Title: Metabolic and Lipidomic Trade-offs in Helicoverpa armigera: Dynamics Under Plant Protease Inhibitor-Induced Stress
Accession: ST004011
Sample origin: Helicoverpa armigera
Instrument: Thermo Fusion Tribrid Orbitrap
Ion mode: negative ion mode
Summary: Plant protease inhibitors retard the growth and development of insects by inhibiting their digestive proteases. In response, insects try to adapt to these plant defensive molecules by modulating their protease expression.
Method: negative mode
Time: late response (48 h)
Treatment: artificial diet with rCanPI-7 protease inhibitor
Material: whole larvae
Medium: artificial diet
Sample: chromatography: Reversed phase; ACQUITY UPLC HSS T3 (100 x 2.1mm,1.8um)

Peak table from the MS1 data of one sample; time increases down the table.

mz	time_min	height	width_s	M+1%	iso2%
884.520	10.80	6.2e4	20	56	31
856.533	10.80	5.8e4	14	55	16
794.498	10.80	3.1e4	13	-	-
760.516	10.80	2.9e4	21	47	-
815.510	10.80	2.7e4	16	40	-
647.490	10.80	2.6e4	11	61	-
952.509	10.80	2.2e4	11	55	-
640.517	10.80	1.8e4	7	-	-
942.474	10.80	1.7e4	11	63	-
341.110	10.80	1.6e4	27	-	-
997.527	10.80	1.4e4	9	-	-
361.164	10.80	1.3e4	9	-	-
796.469	10.80	1.1e4	20	-	-
717.472	10.80	1.1e4	9	-	-
584.491	10.83	7.2e4	9	40	-
544.452	10.83	7.1e4	9	38	31
689.525	10.83	5.9e4	13	38	-
696.499	10.83	5.3e4	11	43	-
882.551	10.83	4.9e4	7	46	-
790.502	10.83	3.8e4	9	49	-
765.579	10.83	3.3e4	11	52	-
664.479	10.83	3.0e4	11	31	-
849.552	10.83	2.8e4	9	-	-
1098.513	10.83	2.8e4	7	57	-
571.473	10.83	2.7e4	18	43	-
735.569	10.83	2.4e4	13	49	-
769.513	10.83	2.4e4	14	60	-
613.481	10.83	1.9e4	11	-	-
758.536	10.83	1.8e4	16	-	-
473.284	10.83	1.5e4	25	-	-
772.572	10.83	1.5e4	20	-	-
625.416	10.83	1.5e4	11	-	-
316.949	10.83	1.4e4	7	-	-
756.565	10.83	1.3e4	9	-	-
762.576	10.83	1.3e4	20	-	-
863.476	10.83	1.1e4	9	-	-
1166.501	10.83	1.1e4	7	-	-
556.452	10.83	1.1e4	7	-	-
911.541	10.83	1.1e4	7	-	-
865.565	10.83	9.6e3	11	-	-
